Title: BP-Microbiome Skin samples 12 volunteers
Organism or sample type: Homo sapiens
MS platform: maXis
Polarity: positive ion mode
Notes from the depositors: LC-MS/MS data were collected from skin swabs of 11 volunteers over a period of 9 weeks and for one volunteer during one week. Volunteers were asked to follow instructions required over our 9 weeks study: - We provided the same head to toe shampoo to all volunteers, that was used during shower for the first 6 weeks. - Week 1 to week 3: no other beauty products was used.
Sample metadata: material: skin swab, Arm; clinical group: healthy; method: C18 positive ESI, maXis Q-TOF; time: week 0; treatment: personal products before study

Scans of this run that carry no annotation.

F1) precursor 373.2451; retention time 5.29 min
107.083:30, 113.092:35, 142.054:54, 147.001:53, 155.142:30, 172.141:50, 187.127:47, 243.067:42, 245.142:30, 254.246:100, 254.279:33, 255.246:77, 268.122:26, 272.029:22, 273.224:30, 290.246:21, 291.154:24, 313.212:47, 314.218:24, 321.248:61, 331.214:22, 337.215:37, 340.912:28, 357.227:35, 361.436:42, 371.015:40, 371.241:36, 373.246:57

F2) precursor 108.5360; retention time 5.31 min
81.032:50, 87.002:61, 96.008:100, 96.043:16, 98.011:42

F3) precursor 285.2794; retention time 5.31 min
85.099:13, 89.058:29, 95.085:44, 98.975:35, 103.071:29, 121.104:40, 153.167:18, 155.107:21, 167.069:37, 167.146:12, 202.976:16, 205.015:20, 212.914:33, 215.206:38, 216.111:32, 219.084:20, 219.983:24, 225.994:46, 227.134:28, 238.254:34, 238.744:24, 240.224:22, 241.226:23, 246.079:17, 260.874:25, 268.264:100, 273.322:9, 285.278:75

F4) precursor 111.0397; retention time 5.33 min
79.017:89, 87.008:93, 88.025:88, 88.119:14, 97.031:72, 99.012:100, 100.991:77

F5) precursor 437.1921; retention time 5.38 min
98.060:6, 144.109:4, 157.173:5, 172.112:3, 202.113:3, 213.861:3, 226.966:4, 233.977:4, 273.224:3, 279.152:2, 286.960:4, 303.126:3, 318.174:4, 350.243:3, 353.147:2, 371.245:4, 383.260:6, 384.020:4, 386.243:4, 396.159:2, 405.272:5, 416.104:4, 418.224:4, 422.315:3, 435.257:3, 435.331:3, 435.672:2, 437.194:100

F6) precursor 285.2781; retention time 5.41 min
83.087:32, 98.938:29, 103.071:32, 113.094:28, 126.096:32, 155.992:36, 172.934:25, 172.984:32, 177.166:44, 183.059:31, 185.128:48, 187.173:44, 192.089:30, 197.129:26, 221.196:44, 224.228:15, 225.068:34, 227.158:36, 227.965:30, 240.230:40, 241.242:30, 243.095:37, 245.110:30, 259.066:21, 266.873:27, 285.282:100

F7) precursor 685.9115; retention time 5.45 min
89.060:17, 113.058:15, 133.088:17, 165.930:16, 171.138:15, 177.114:15, 199.167:100, 200.171:26, 221.140:18, 239.146:19, 253.057:18, 261.142:24, 265.168:16, 268.187:15, 340.223:17, 426.234:17, 446.279:15, 507.281:16, 566.948:16, 599.810:16, 646.276:15, 670.370:22, 674.922:29, 677.400:34, 683.351:16, 683.865:20, 683.943:37, 685.904:27

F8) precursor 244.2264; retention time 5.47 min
83.083:53, 95.087:24, 145.081:12, 185.017:17, 186.111:17, 207.170:24, 224.952:39, 226.212:17, 227.193:19, 228.199:15, 244.223:100

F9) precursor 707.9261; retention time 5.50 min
89.061:22, 133.085:33, 134.090:12, 177.113:15, 188.099:15, 199.169:100, 200.171:36, 243.120:13, 267.192:15, 270.157:13, 305.154:20, 305.241:12, 328.201:15, 337.186:12, 349.195:17, 363.863:12, 393.205:16, 478.496:12, 507.147:13, 559.320:14, 628.301:13, 666.212:13, 677.869:13, 699.413:29, 699.935:13, 700.408:14, 705.457:19, 707.925:35

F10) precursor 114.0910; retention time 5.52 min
93.504:16, 114.091:100

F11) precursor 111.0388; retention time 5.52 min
87.005:49, 88.023:100, 96.011:37, 97.024:92, 97.082:56, 98.028:26, 99.012:86, 100.032:33, 101.882:13, 111.039:50

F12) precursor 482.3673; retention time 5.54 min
81.072:28, 99.079:27, 118.090:29, 157.118:27, 175.098:39, 175.129:23, 187.040:26, 215.163:59, 244.140:35, 254.100:29, 259.082:36, 273.211:27, 308.197:24, 321.205:27, 324.900:24, 330.918:28, 336.660:44, 349.001:22, 349.949:22, 352.886:28, 426.295:27, 437.237:22, 441.028:26, 461.132:22, 463.239:37, 465.337:57, 466.352:27, 482.362:100

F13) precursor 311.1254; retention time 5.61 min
97.098:14, 101.055:16, 142.938:18, 155.136:14, 160.944:15, 185.970:5, 210.891:11, 227.955:5, 228.259:7, 244.044:9, 249.157:13, 249.198:11, 268.262:14, 284.279:3, 292.200:13, 295.228:14, 309.199:11, 311.126:100

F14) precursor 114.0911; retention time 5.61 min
96.080:12, 114.091:100

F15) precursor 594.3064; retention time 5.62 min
109.102:14, 175.137:16, 199.174:11, 215.110:15, 218.088:16, 230.915:13, 274.869:13, 283.180:17, 289.141:15, 290.147:14, 291.144:13, 311.037:12, 311.129:100, 312.127:37, 312.206:14, 313.129:14, 313.169:13, 327.098:16, 328.106:16, 329.132:17, 330.140:16, 380.207:14, 395.281:19, 406.229:17, 491.299:14, 533.219:15, 540.413:13, 591.355:12

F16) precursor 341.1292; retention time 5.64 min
103.105:11, 136.921:32, 144.061:34, 154.935:26, 163.072:17, 172.942:11, 186.955:16, 187.965:22, 198.056:16, 223.131:27, 225.152:22, 239.851:17, 240.054:29, 240.236:18, 243.160:21, 262.259:10, 281.000:6, 289.126:23, 305.114:54, 322.164:34, 324.166:24, 325.147:20, 333.161:30, 338.095:9, 339.256:25, 341.127:100

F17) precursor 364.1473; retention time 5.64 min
117.110:32, 136.921:66, 138.916:17, 154.932:28, 163.064:34, 172.945:21, 173.149:23, 176.096:27, 179.978:37, 190.948:24, 192.889:20, 216.907:29, 243.166:29, 254.996:25, 261.192:28, 301.923:23, 304.145:26, 323.121:30, 341.126:100, 342.132:30, 343.129:20, 343.169:23, 346.240:28, 359.145:50, 359.274:11, 360.139:34, 361.136:21, 361.168:21

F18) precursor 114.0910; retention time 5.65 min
96.089:9, 114.091:100

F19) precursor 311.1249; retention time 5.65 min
142.940:48, 169.069:27, 201.862:8, 227.979:19, 232.231:6, 255.117:34, 264.201:20, 268.259:18, 269.262:17, 293.206:30, 295.225:21, 309.210:22, 311.124:100

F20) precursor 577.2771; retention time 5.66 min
142.939:15, 158.084:15, 199.188:11, 226.077:18, 227.191:11, 239.140:16, 290.157:13, 291.117:11, 307.844:17, 311.125:100, 311.300:14, 311.370:14, 312.125:31, 313.102:10, 313.134:26, 329.134:18, 349.183:16, 361.070:11, 463.235:10, 485.172:14, 503.282:17, 517.369:24, 525.321:14, 539.374:13, 541.333:13, 561.381:11, 566.233:16, 571.258:15

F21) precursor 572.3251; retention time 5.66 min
85.099:10, 120.957:49, 136.919:10, 155.144:22, 165.096:12, 172.937:9, 189.861:16, 286.128:14, 289.143:100, 290.146:30, 291.133:11, 306.162:17, 307.158:23, 330.167:9, 359.251:13, 372.218:12, 382.035:10, 412.244:11, 432.784:13, 445.087:10, 449.286:11, 509.307:11, 526.296:13, 533.251:9, 533.302:13, 537.340:9, 555.171:14, 570.332:12

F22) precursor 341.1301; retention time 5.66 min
136.924:17, 138.918:19, 153.093:27, 154.933:24, 160.118:18, 172.945:39, 175.111:19, 185.131:16, 190.953:16, 191.167:20, 201.123:14, 217.150:23, 223.208:17, 223.948:16, 228.126:27, 240.225:38, 263.229:16, 279.177:24, 287.199:18, 299.269:20, 305.104:18, 318.173:18, 339.244:20, 339.270:4, 341.130:100

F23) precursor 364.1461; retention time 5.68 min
94.939:14, 115.075:17, 136.925:30, 137.926:10, 154.928:25, 156.927:11, 164.198:19, 172.099:14, 172.942:21, 193.149:11, 223.889:14, 225.161:14, 230.924:13, 267.107:20, 305.108:11, 310.883:11, 320.162:14, 323.117:20, 324.125:11, 330.084:15, 332.211:11, 341.131:100, 342.133:36, 345.113:14, 348.244:15, 359.143:14, 362.177:13, 364.146:12

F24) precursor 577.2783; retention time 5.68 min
89.062:26, 120.953:14, 123.977:18, 133.063:17, 133.086:15, 142.016:19, 142.937:50, 181.090:17, 199.168:24, 213.082:19, 227.208:17, 251.081:13, 261.150:19, 290.142:21, 293.131:12, 304.047:11, 311.127:100, 312.139:23, 313.125:45, 343.250:18, 352.154:12, 353.872:17, 384.241:11, 434.229:15, 439.201:14, 561.348:22, 569.321:19, 571.990:12

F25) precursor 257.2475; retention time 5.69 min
76.073:32, 87.045:24, 99.082:33, 101.067:25, 149.115:32, 197.145:37, 203.183:26, 216.108:23, 232.998:27, 238.879:19, 239.143:22, 241.109:28, 257.244:100

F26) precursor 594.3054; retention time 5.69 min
142.941:9, 174.982:8, 183.116:9, 227.199:9, 256.907:8, 269.882:10, 274.895:8, 292.895:16, 293.114:10, 311.125:100, 311.195:9, 312.131:12, 313.117:8, 328.109:10, 328.165:8, 329.246:8, 330.174:8, 335.148:8, 359.217:11, 379.417:9, 409.090:9, 423.092:9, 433.740:10, 439.276:8, 443.067:8, 523.259:11, 591.344:10, 592.333:8

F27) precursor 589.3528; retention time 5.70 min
120.952:20, 133.104:19, 136.922:18, 140.969:24, 154.929:24, 174.969:22, 190.955:31, 199.169:22, 205.032:23, 227.196:26, 229.212:20, 245.148:23, 288.865:17, 289.144:100, 290.147:51, 292.951:19, 306.177:24, 311.128:35, 330.171:22, 339.149:20, 359.163:21, 362.189:22, 375.200:18, 377.140:18, 415.188:24, 422.176:24, 587.340:40, 589.346:29

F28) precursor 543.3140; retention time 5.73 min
96.925:40, 133.088:46, 194.891:40, 199.164:75, 200.165:38, 227.200:45, 228.103:40, 247.141:34, 254.038:45, 255.021:39, 258.116:42, 274.141:43, 311.130:44, 337.679:43, 339.303:52, 378.891:35, 400.257:37, 479.314:55, 498.486:94, 507.500:49, 510.496:59, 523.364:40, 525.348:55, 539.642:44, 540.298:38, 541.296:52, 541.338:52, 543.315:100

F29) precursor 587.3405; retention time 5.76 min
89.062:17, 93.077:21, 133.086:20, 143.101:20, 144.078:21, 157.089:20, 165.084:18, 166.092:18, 171.104:16, 190.986:16, 195.171:15, 199.169:28, 284.185:22, 289.142:32, 311.174:15, 350.247:15, 393.150:16, 399.748:26, 414.322:17, 420.283:20, 430.171:20, 466.179:19, 483.173:18, 552.313:16, 555.289:16, 576.134:15, 584.430:17, 587.336:100

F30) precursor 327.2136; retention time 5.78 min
111.103:8, 138.134:7, 147.853:1, 151.854:6, 159.138:9, 167.054:2, 211.099:3, 232.986:7, 267.273:4, 267.787:5, 268.268:5, 270.154:4, 285.279:11, 286.283:6, 289.234:1, 290.222:7, 292.166:6, 311.230:5, 315.983:5, 327.215:100
